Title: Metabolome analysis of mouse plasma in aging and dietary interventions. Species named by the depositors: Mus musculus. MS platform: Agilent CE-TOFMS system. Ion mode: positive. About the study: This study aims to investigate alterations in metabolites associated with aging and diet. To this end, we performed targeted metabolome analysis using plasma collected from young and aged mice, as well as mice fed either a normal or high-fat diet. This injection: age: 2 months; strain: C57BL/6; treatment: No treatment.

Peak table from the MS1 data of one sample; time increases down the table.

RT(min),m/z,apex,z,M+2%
24.83,67.408,2.3e3,-,-
24.84,66.024,8.4e3,-,-
24.85,66.160,1.2e4,-,-
24.88,66.352,6.1e3,-,-
24.89,65.991,9.0e3,-,-
24.89,66.300,6.8e3,-,-
24.89,66.549,4.7e3,-,-
24.90,66.841,3.4e3,-,-
24.91,93.050,4.0e3,-,-
24.92,67.247,2.8e3,-,-
24.93,66.277,6.8e3,-,-
24.93,162.990,3.9e3,-,-
24.93,97.172,3.5e3,-,-
24.93,101.013,2.9e3,-,-
24.94,297.238,2.8e3,-,-
24.94,64.023,2.4e3,-,-
24.97,116.996,5.3e3,-,-
24.97,67.176,3.3e3,-,-
24.98,66.766,3.9e3,-,-
24.98,67.455,2.3e3,-,-
24.99,385.291,2.3e3,-,-
25.00,97.202,2.3e3,-,-
25.01,107.072,3.9e3,-,-
25.02,385.298,2.5e3,-,-
25.03,65.836,1.1e4,-,-
25.03,68.023,3.7e3,-,-
25.03,297.245,2.7e3,-,-
25.03,67.361,2.5e3,-,-
25.05,135.028,3.7e3,-,-
25.05,201.112,2.4e3,-,-
25.07,135.024,4.0e3,-,-
25.07,66.832,3.5e3,-,-
25.08,311.260,4.4e3,-,-
25.11,129.029,1.3e4,-,-
25.11,66.879,3.5e3,-,-
25.12,68.020,4.2e3,-,-
25.13,66.587,4.8e3,-,-
25.13,182.038,2.8e3,-,-
25.13,64.018,2.8e3,-,-
25.14,65.939,9.4e3,-,-
